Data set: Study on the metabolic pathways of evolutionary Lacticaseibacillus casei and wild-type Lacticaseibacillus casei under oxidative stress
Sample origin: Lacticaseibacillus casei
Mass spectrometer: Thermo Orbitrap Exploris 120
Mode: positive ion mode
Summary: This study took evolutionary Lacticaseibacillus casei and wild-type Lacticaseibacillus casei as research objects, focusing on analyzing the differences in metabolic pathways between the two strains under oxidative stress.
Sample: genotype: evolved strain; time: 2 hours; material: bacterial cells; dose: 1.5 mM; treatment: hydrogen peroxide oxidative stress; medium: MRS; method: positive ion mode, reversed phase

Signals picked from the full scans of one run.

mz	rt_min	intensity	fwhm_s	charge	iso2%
810.3633	2.93	6.5e6	3	1	13
290.1711	2.93	5.4e6	2	1	-
493.7291	2.93	2.5e6	2	2	-
578.2490	2.93	2.4e6	3	-	-
399.1931	2.94	5.2e6	4	2	-
622.8072	2.94	5.1e6	2	2	-
330.1653	2.94	3.3e6	2	-	-
510.9039	2.94	2.6e6	2	3	-
463.2202	2.94	2.5e6	5	2	-
657.9702	2.94	2.5e6	3	3	-
497.2730	2.94	2.4e6	2	-	-
610.6195	2.94	2.1e6	2	3	-
620.6870	2.94	2.1e6	2	2	-
271.1765	2.94	1.0e7	2	2	-
332.2182	2.94	1.0e7	2	1	-
514.2437	2.94	5.7e6	2	2	-
626.3148	2.94	5.4e6	4	-	-
769.8574	2.94	4.4e6	3	2	-
575.2668	2.94	2.4e6	3	2	-
591.2566	2.94	2.2e6	2	-	-
632.8179	2.94	2.1e6	3	-	-
679.3533	2.95	7.0e6	2	1	-
401.2034	2.95	6.0e6	2	1	-
767.3696	2.95	5.2e6	2	1	-
317.1823	2.95	3.2e6	3	-	-
683.3371	2.95	2.7e6	3	-	-
756.3358	2.95	1.9e6	3	2	-
524.7809	2.95	9.0e6	2	2	-
213.1234	2.95	5.0e6	2	-	-
448.1831	2.95	2.9e6	2	-	-
315.1817	2.95	2.8e6	2	-	-
528.2792	2.95	2.3e6	3	-	-
464.1972	2.95	2.3e6	3	2	-
294.6530	2.95	2.0e6	1	-	-
761.8423	2.95	2.0e6	3	2	-
276.1555	2.96	1.2e7	2	1	-
519.2414	2.96	9.8e6	2	1	-
588.2997	2.96	7.2e6	3	1	-
263.6346	2.96	7.1e6	2	2	-
546.2597	2.96	4.0e6	2	2	-
